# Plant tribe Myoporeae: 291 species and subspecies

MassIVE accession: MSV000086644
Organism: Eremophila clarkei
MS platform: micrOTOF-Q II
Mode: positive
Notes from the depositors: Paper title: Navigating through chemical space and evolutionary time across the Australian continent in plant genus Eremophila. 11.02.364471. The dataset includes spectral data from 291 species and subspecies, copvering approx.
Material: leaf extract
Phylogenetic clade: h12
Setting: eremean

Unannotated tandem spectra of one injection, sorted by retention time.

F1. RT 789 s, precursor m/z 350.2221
# M/Z	INTENSITY
97.028	5239
113.024	2025
135.080	1343
145.101	10000
146.105	1515
161.132	1479
179.071	1384
187.145	1460
197.131	1796
199.144	1395
205.158	1493
215.142	8872
216.146	1464
217.158	7358
225.129	4326
243.138	7661
269.190	1947
279.171	1787
297.184	5493
298.187	1365
315.197	5542
316.199	1476

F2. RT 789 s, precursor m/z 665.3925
# M/Z	INTENSITY
145.101	291
175.111	217
215.142	243
217.157	640
227.141	283
231.138	308
243.138	960
269.190	394
279.174	438
297.184	2058
298.187	446
315.195	10000
316.198	1978
317.202	225
333.205	1855
334.207	362

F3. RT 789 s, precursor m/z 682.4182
# M/Z	INTENSITY
243.137	212
315.195	8789
316.198	1831
317.202	225
333.205	2283
334.208	540
350.232	10000
351.235	2196
352.234	232

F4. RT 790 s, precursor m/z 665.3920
# M/Z	INTENSITY
145.100	358
217.157	628
227.143	215
231.137	235
243.137	894
269.189	321
279.173	405
297.184	1741
298.188	420
315.195	10000
316.198	2202
333.206	1544
334.209	362

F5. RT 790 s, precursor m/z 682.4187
# M/Z	INTENSITY
243.135	257
315.195	9575
316.198	1909
317.201	214
333.205	2379
334.209	574
350.232	10000
351.234	2198
352.237	258

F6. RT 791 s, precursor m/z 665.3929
# M/Z	INTENSITY
145.101	281
217.158	615
227.142	201
231.138	213
243.138	969
269.191	244
279.174	309
297.184	1621
298.187	311
315.195	10000
316.199	2073
317.203	201
333.206	1453
334.208	277

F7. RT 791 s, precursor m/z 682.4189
# M/Z	INTENSITY
243.137	290
315.195	9585
316.199	1904
317.203	202
333.206	2382
334.208	488
350.232	10000
351.235	2318
352.240	271

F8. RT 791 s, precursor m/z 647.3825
# M/Z	INTENSITY
145.101	443
215.143	227
217.157	894
243.138	1282
244.135	246
297.183	959
298.201	242
315.195	10000
316.198	1702
317.207	318
333.209	399

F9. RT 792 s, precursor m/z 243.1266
# M/Z	INTENSITY
69.031	1495
91.056	1473
97.030	1288
123.040	1398
131.086	2380
142.077	1201
145.100	3560
146.104	1059
155.083	5708
157.103	5020
159.080	1234
173.097	1791
182.107	2947
187.075	1616
188.083	939
197.132	9893
198.133	1637
199.150	928
201.091	2303
210.101	1103
215.144	10000
216.152	1692

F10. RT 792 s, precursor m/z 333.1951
# M/Z	INTENSITY
81.069	2487
85.028	2878
95.086	2002
97.028	2324
105.069	2062
107.085	2732
113.023	10000
119.085	2974
121.101	2959
133.101	2321
135.080	3640
137.060	4138
145.101	5396
147.116	1755
157.101	1836
161.096	2434
161.130	2222
175.111	3804
185.096	1793
187.148	3901
205.160	2520
215.142	3406

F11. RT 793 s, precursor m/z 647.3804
# M/Z	INTENSITY
145.099	454
215.143	213
217.154	728
218.160	260
225.129	503
243.135	1425
244.142	378
297.184	903
297.251	220
298.188	276
315.193	10000
316.197	2106
317.199	258
333.208	536

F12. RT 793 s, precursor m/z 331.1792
# M/Z	INTENSITY
81.070	3315
85.028	1504
95.085	1757
97.029	1506
105.071	1490
107.085	2015
109.065	1903
113.023	5337
119.086	2075
121.101	1547
135.080	3215
137.060	10000
145.101	3098
159.114	1559
161.096	1639
161.131	2424
175.111	2422
185.097	1912
187.148	2462
205.159	1552
215.143	1869
227.143	1448

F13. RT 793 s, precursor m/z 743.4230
# M/Z	INTENSITY
113.096	2418
175.148	1300
201.128	1118
203.139	529
231.142	502
237.149	692
251.160	540
269.187	671
297.176	4226
298.175	951
305.203	712
309.167	2566
310.170	505
315.192	4182
316.195	837
323.181	1052
333.208	2224
357.200	1854
375.215	10000
376.216	2837
393.229	3645
394.230	1000

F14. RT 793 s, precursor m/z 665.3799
# M/Z	INTENSITY
145.100	335
215.144	211
217.159	625
227.144	261
231.138	211
243.138	1014
269.192	212
279.172	299
297.183	1593
298.190	307
315.195	10000
316.198	2156
317.204	215
333.205	1466
334.209	290

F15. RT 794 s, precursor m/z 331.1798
# M/Z	INTENSITY
81.070	2556
85.028	979
95.085	1179
107.085	1562
109.065	1383
113.023	3845
119.085	1644
121.101	1290
133.102	1168
135.080	2732
137.060	10000
138.063	958
145.101	2090
159.116	977
161.096	1254
161.132	1826
175.113	1475
185.095	1427
187.148	1638
205.159	966
215.142	1390
227.141	1056

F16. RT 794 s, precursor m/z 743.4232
# M/Z	INTENSITY
113.095	1899
175.147	1306
191.138	529
201.129	1214
219.136	872
237.149	603
287.202	544
297.174	4548
298.187	907
309.170	1970
315.195	4041
316.202	842
323.184	620
333.205	2112
334.206	564
357.205	1991
358.211	650
375.217	10000
376.221	2458
393.228	3787
394.233	1010
411.236	597

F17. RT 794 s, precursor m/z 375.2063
# M/Z	INTENSITY
67.054	2234
81.076	911
83.048	6045
95.049	10000
95.085	1050
113.095	1764
121.107	941
173.136	882
175.145	1110
177.123	984
191.142	1682
192.160	786
193.175	720
201.125	6289
203.137	911
219.141	919
269.186	1954
285.040	771
285.180	823
303.053	779
315.196	4099
316.195	1771

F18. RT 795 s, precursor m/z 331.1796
# M/Z	INTENSITY
81.070	2693
95.085	999
105.070	761
107.085	1216
109.065	1780
113.023	2659
119.085	1254
121.101	948
133.101	874
135.080	2316
137.060	10000
138.062	911
145.102	1500
147.116	780
159.116	823
161.096	948
161.133	1614
175.112	1212
185.097	1541
187.147	765
215.141	891
227.143	869

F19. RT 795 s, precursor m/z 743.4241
# M/Z	INTENSITY
113.096	2607
175.148	1090
201.131	1124
203.141	671
237.145	582
251.164	586
255.161	656
269.189	745
287.197	593
297.173	6958
298.185	1053
309.168	2451
315.192	4048
316.197	916
323.189	564
333.209	1862
334.212	641
357.207	1720
375.215	10000
376.218	2781
393.231	3489
394.235	1020

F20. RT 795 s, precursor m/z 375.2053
# M/Z	INTENSITY
67.054	1803
83.049	5205
84.051	710
95.050	10000
96.053	878
107.085	723
113.095	1021
119.084	1200
121.099	860
149.094	806
161.098	830
173.135	1057
175.152	717
191.150	1714
201.126	6001
202.130	1594
231.127	734
241.193	710
297.191	955
315.195	3762
316.208	872
333.204	1003

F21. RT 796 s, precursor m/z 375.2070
# M/Z	INTENSITY
67.054	2622
83.049	6812
95.048	10000
95.085	1436
96.053	889
113.095	1146
119.084	1334
137.068	930
175.149	1179
177.124	903
191.144	2729
201.129	7339
202.131	1995
204.159	957
213.122	1146
269.193	856
285.184	944
287.199	1294
297.181	1287
315.194	2891
315.254	937
316.202	950

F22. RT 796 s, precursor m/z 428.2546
# M/Z	INTENSITY
95.049	10000
95.085	2512
113.096	5498
119.082	2161
133.101	3198
175.146	6128
191.143	7925
201.126	9229
202.128	3240
209.153	1711
219.136	7852
231.134	2812
237.147	3796
251.162	1968
255.158	2439
269.189	3369
297.177	8384
315.194	5518
316.205	2524
333.202	2588
375.214	7070
376.224	2321

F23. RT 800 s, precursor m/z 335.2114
# M/Z	INTENSITY
69.033	1760
81.070	1810
85.028	1746
95.084	3052
113.023	4407
115.038	1909
119.084	2214
121.100	2257
133.101	2406
137.056	2406
139.075	2257
145.101	3108
159.116	2186
175.109	2023
181.085	3562
187.147	2747
201.165	1639
271.206	2086
289.217	10000
290.220	1852
299.199	3967
317.210	4146

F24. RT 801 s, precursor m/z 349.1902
# M/Z	INTENSITY
97.027	5591
113.022	7617
119.088	2358
135.078	2617
137.060	4062
145.101	9102
147.115	4966
159.116	3064
161.135	3921
197.131	2010
199.149	2393
201.162	3562
215.146	5830
217.160	7476
225.128	5225
227.142	3638
243.137	7041
269.186	4070
279.177	2649
297.182	6987
315.198	10000
333.204	3845

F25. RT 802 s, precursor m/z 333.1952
# M/Z	INTENSITY
69.033	1879
81.070	1522
85.029	2158
95.085	2131
97.028	1404
105.069	3071
107.085	1390
113.024	10000
119.084	2313
133.102	1501
145.100	5293
147.117	3804
159.115	2010
161.131	1619
175.111	1267
187.150	1447
197.130	1294
201.162	2585
215.143	3474
269.193	1388
289.217	2327
297.184	1829

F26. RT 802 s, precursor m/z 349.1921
# M/Z	INTENSITY
69.031	2015
97.027	3105
105.070	1899
113.023	9922
137.059	3066
145.100	8735
147.117	5029
159.117	2430
161.131	3889
175.147	1984
197.134	2268
201.163	2515
203.174	2360
215.143	7427
217.159	4963
225.125	4006
243.138	6353
269.185	2462
297.185	8315
298.192	1957
315.194	10000
333.202	3650

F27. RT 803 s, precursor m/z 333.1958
# M/Z	INTENSITY
69.034	1627
85.028	2290
95.085	1636
97.029	1421
105.070	2842
107.085	1477
113.024	10000
119.086	2059
133.100	1197
145.100	3965
147.116	3542
149.132	1287
159.116	1487
187.148	1307
197.131	1796
199.148	1245
201.163	1860
215.142	4724
269.190	1431
289.215	1183
297.182	1936
315.195	1335

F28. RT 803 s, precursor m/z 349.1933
# M/Z	INTENSITY
95.086	2559
97.028	2629
105.069	2125
113.024	6221
137.060	2272
145.100	10000
147.115	3210
149.133	2482
159.116	2277
161.133	2228
197.129	2050
199.147	2067
201.163	3313
215.142	7388
217.158	4656
225.126	2986
243.137	6118
269.185	2500
287.203	2375
297.185	7607
315.193	8350
333.206	5029

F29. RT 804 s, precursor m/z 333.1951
# M/Z	INTENSITY
69.033	1729
85.028	2720
95.086	1853
105.070	3218
107.085	1755
113.023	10000
119.085	1853
133.101	1334
145.101	4614
147.116	4092
149.132	1309
159.117	1251
161.132	1396
187.147	1339
197.132	1871
201.164	2273
215.143	4788
217.157	1292
243.138	1326
269.188	1409
297.184	2052
315.195	1732

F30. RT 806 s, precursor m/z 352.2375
# M/Z	INTENSITY
81.069	3884
97.029	3115
105.070	4268
113.024	10000
137.059	4807
145.099	8340
146.104	3594
147.117	3364
159.118	3042
179.074	3562
189.161	5703
201.164	3789
215.143	8389
217.157	4695
225.129	3469
243.135	6167
269.190	4133
297.183	5410
298.186	3582
315.194	6201
316.190	4683
333.201	3416

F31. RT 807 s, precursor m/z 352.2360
# M/Z	INTENSITY
97.029	2859
113.022	5898
119.085	3611
137.060	5449
145.101	10000
147.117	2786
159.114	2349
161.131	3574
179.069	5347
187.150	4429
189.162	4160
215.143	5571
216.143	3110
217.159	4902
225.129	2766
243.136	4578
269.191	2795
297.183	4084
298.190	2461
315.191	6714
316.197	3892
333.212	2377

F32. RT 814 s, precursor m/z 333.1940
# M/Z	INTENSITY
69.033	2991
87.044	1022
95.084	999
105.069	1216
107.085	1337
109.101	818
115.040	1399
119.085	1831
121.065	917
133.100	1049
135.080	2488
137.096	930
139.075	10000
140.077	911
145.101	832
147.117	775
159.116	981
161.097	1029
161.132	2440
175.145	785
185.132	1081
203.143	2290

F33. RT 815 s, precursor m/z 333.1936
# M/Z	INTENSITY
69.033	2783
87.043	1135
95.086	939
105.069	967
107.085	1508
109.101	777
111.079	834
113.023	870
115.039	1423
119.085	2063
121.064	1063
133.102	834
135.080	2686
137.096	795
139.075	10000
140.079	962
145.100	928
159.116	848
161.097	861
161.131	2168
175.148	785
203.143	2671

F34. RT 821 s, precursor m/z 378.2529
# M/Z	INTENSITY
81.070	602
95.085	532
99.044	790
111.046	477
127.038	10000
128.044	1370
137.058	767
145.104	548
147.122	595
151.076	2661
163.077	978
191.103	1464
209.128	469
215.097	485
219.132	501
231.160	548
301.215	665
302.222	822
311.164	1542
329.170	469
343.201	509
376.250	1017

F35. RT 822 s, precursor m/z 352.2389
# M/Z	INTENSITY
81.068	3997
93.072	1898
95.085	2494
105.068	1644
119.085	4150
121.105	1600
137.059	6743
145.097	1733
157.105	2086
159.117	3333
187.145	2593
189.164	10000
190.162	1909
197.128	1677
211.149	4636
221.133	1876
225.129	3289
253.191	1666
263.181	4050
271.199	1567
281.189	4360
299.197	3123

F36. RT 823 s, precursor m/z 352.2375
# M/Z	INTENSITY
81.069	3894
113.019	1495
119.086	3635
137.060	6294
145.101	2595
157.102	2815
159.115	4600
160.116	2056
161.133	1610
169.097	2035
171.117	1516
187.152	1797
189.163	10000
190.161	2710
211.147	4070
223.149	1443
225.129	4849
226.134	1682
253.195	3281
263.178	5005
281.193	1786
299.198	1880

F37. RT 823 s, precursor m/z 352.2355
# M/Z	INTENSITY
81.071	1649
95.085	1262
105.068	1411
109.100	1304
119.088	1310
137.060	4465
145.100	1660
155.071	1226
159.118	3047
169.101	1238
183.118	934
187.147	1125
189.162	10000
211.146	3315
223.150	994
225.126	4167
243.166	1077
253.193	1803
263.178	3560
271.202	1060
281.188	2971
299.188	1387

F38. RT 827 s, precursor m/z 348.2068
# M/Z	INTENSITY
135.078	2062
137.061	1471
173.094	2727
175.110	2502
185.094	1418
201.128	1322
213.124	1195
215.140	1531
227.138	4944
229.160	2622
243.138	1262
243.179	1904
267.174	7407
268.172	1755
269.157	1262
271.170	10000
272.174	1636
277.160	1613
285.186	2292
295.169	2651
313.180	5459
331.193	1830

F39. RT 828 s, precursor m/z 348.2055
# M/Z	INTENSITY
95.084	1068
135.080	1473
173.096	2258
175.113	3245
185.093	928
203.138	1014
213.129	1122
227.141	3357
229.157	2172
243.174	1248
253.160	978
267.173	10000
268.176	2104
269.188	919
271.169	8643
272.173	2158
277.163	1324
285.183	2988
289.184	1127
295.166	3145
313.177	5386
331.190	1451

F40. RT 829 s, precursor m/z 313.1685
# M/Z	INTENSITY
173.095	428
175.112	322
185.095	798
199.108	278
201.125	222
211.110	400
214.132	262
215.144	315
225.124	545
226.132	224
227.142	754
237.124	238
239.144	501
240.154	217
243.174	282
249.165	287
267.173	10000
268.177	1919
269.183	236
277.162	432
295.167	1261
296.177	227

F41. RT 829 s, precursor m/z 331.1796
# M/Z	INTENSITY
95.083	2766
113.024	1302
135.079	1537
137.058	1942
159.081	1392
173.101	2411
175.108	4094
199.108	1545
201.127	1666
211.108	1254
211.145	1165
215.143	1448
225.125	1837
227.142	1820
229.156	2314
243.170	1262
253.156	1141
267.173	10000
268.176	2250
271.167	2185
295.166	1691
313.176	1423

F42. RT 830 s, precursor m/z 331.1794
# M/Z	INTENSITY
95.085	2316
111.042	1158
113.020	1020
121.066	1284
123.082	954
135.081	1141
137.059	1323
161.092	948
173.096	4868
174.101	1566
175.111	3391
185.093	1191
201.128	987
215.141	1328
225.124	1136
227.142	1372
253.148	1053
267.174	10000
268.177	2062
271.168	1422
295.170	1670
313.180	1152

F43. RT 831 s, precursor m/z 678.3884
# M/Z	INTENSITY
295.169	233
313.180	10000
314.183	2148
315.190	543
331.190	1584
332.198	310
348.216	1432
349.220	416
350.232	267

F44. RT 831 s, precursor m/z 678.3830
# M/Z	INTENSITY
267.176	243
313.178	10000
314.182	2145
315.192	473
331.190	1499
332.198	207
348.219	1533
349.221	617

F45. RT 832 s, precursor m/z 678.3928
# M/Z	INTENSITY
267.168	231
295.174	258
313.178	10000
314.183	2150
315.191	1110
331.193	1312
332.191	373
348.217	1388
349.218	591

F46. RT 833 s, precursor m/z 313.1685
# M/Z	INTENSITY
137.061	220
161.096	218
173.096	413
175.113	387
185.095	634
199.110	241
211.110	266
213.126	303
215.141	310
225.127	438
227.143	731
237.124	216
239.142	737
240.148	217
243.171	351
267.173	10000
268.177	1798
269.184	340
277.155	445
295.167	1176
296.170	247

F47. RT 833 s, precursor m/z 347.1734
# M/Z	INTENSITY
95.085	725
123.080	685
135.080	903
159.115	607
173.096	2605
175.112	2769
203.144	674
215.143	674
225.125	1396
227.139	2145
239.140	621
267.173	10000
268.176	1782
269.156	839
271.168	2561
272.170	658
277.159	1057
285.179	2067
295.171	2124
313.178	4155
313.238	631
314.179	742

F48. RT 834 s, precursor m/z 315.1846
# M/Z	INTENSITY
95.085	966
137.061	917
157.103	833
159.115	1041
173.095	1202
175.110	1113
185.097	1910
185.129	829
199.112	1104
213.124	884
215.143	859
225.125	856
227.142	2472
228.146	754
239.142	3308
240.148	966
241.156	1711
267.173	10000
268.177	4863
269.186	2102
295.175	781
297.183	1295

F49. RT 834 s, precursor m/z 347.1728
# M/Z	INTENSITY
95.085	1020
135.079	1082
137.060	1257
173.096	3438
175.111	2050
189.116	1165
203.143	963
213.124	1248
215.140	1315
227.143	2371
228.147	818
239.147	1506
249.155	937
267.172	10000
268.177	1454
269.171	807
271.169	2610
277.163	1087
285.185	963
295.170	2908
313.177	4187
331.181	854

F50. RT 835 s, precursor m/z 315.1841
# M/Z	INTENSITY
81.069	1635
95.087	1472
137.057	1375
145.107	1366
157.101	1838
159.116	2028
173.097	1875
185.096	2185
187.146	1436
213.126	2568
215.141	1384
227.141	4666
228.147	1273
237.123	1774
239.142	7529
240.146	1639
241.157	3462
267.172	10000
268.178	5098
269.187	4241
279.172	1857
297.182	2556

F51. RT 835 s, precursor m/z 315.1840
# M/Z	INTENSITY
81.071	1852
95.086	1335
119.089	1401
135.080	1528
137.061	1868
157.100	1366
159.112	1665
173.100	1412
185.094	3872
199.112	2161
211.145	1569
213.126	3032
225.126	1847
227.143	3301
239.141	10000
240.144	1432
241.157	4783
267.173	8047
268.177	3633
269.189	4666
279.177	1437
297.183	3184

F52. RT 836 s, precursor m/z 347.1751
# M/Z	INTENSITY
113.031	970
121.099	619
137.057	1101
173.099	2462
175.113	1987
185.098	834
201.120	658
215.139	736
225.127	1492
227.142	2469
239.144	3088
241.161	697
267.174	10000
268.179	1648
269.161	1537
271.173	1329
277.170	717
283.162	853
295.169	1505
297.187	1062
313.179	2313
315.198	723

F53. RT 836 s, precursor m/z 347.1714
# M/Z	INTENSITY
95.082	2043
119.084	1560
135.082	1791
137.060	1879
145.105	1121
159.110	1154
173.096	4253
175.112	4692
185.094	2351
215.136	1934
227.143	4417
239.147	2847
243.174	1198
267.174	10000
268.176	3054
269.190	1505
271.167	2693
271.203	1483
285.185	2010
295.163	4329
297.193	1868
313.176	2825

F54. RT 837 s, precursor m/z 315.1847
# M/Z	INTENSITY
95.086	1572
105.069	1873
107.086	1852
119.085	1663
137.059	1844
159.116	1572
173.096	1824
185.096	2397
185.128	1816
199.113	2278
211.146	1447
213.127	3186
225.125	1992
227.139	7231
239.142	10000
240.147	1929
241.158	3857
267.174	4822
268.175	4033
269.185	3103
279.172	1970
297.182	3347

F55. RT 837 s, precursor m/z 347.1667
# M/Z	INTENSITY
113.024	1265
135.078	1335
137.060	1538
149.123	921
173.093	4238
175.115	2725
185.097	1022
201.130	1132
203.144	898
214.130	945
225.127	1179
227.140	1835
237.126	1085
239.144	2357
267.172	10000
268.178	2717
271.171	1194
277.160	2327
285.189	1272
295.169	3193
297.180	1249
313.176	3435

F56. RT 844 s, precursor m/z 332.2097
# M/Z	INTENSITY
81.070	3281
95.085	3035
113.023	3794
135.079	4050
137.061	4556
159.114	2847
161.098	2954
173.095	3201
175.110	4072
199.146	4131
213.127	8535
215.143	2983
225.127	4238
239.141	5020
267.172	2974
269.189	8350
279.172	3875
281.193	2827
295.169	3774
297.185	10000
297.235	3064
315.195	7163

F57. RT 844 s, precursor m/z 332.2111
# M/Z	INTENSITY
105.067	1981
107.084	1848
109.099	1949
137.059	3027
161.096	3665
173.094	2537
175.112	6152
199.147	4233
213.128	8145
215.144	2164
225.128	3875
227.146	2998
239.141	3042
241.128	2227
255.173	3735
267.175	1804
269.188	7056
279.172	5078
297.186	10000
298.192	2037
315.193	9658
316.197	2007

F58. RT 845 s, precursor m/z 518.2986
# M/Z	INTENSITY
133.063	773
137.060	5044
138.064	1312
159.123	1042
165.095	796
174.128	740
183.125	729
189.199	908
213.163	740
217.115	706
221.121	773
241.161	740
243.138	852
255.173	706
269.183	1862
270.184	718
271.207	762
288.185	863
297.184	3901
298.188	1447
315.194	10000
316.198	1917

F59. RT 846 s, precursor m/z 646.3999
# M/Z	INTENSITY
77.036	259
176.155	249
297.183	559
299.203	941
315.196	10000
316.194	2629
316.250	763
317.216	616
331.190	498
332.221	6006
333.220	1149
334.261	427
631.375	285

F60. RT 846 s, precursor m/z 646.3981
# M/Z	INTENSITY
201.175	277
229.148	299
248.189	263
279.220	317
295.170	336
297.191	385
299.194	1152
300.204	222
313.192	258
315.195	10000
316.196	2698
317.206	258
332.221	7642
333.214	1777
334.198	245
334.244	612
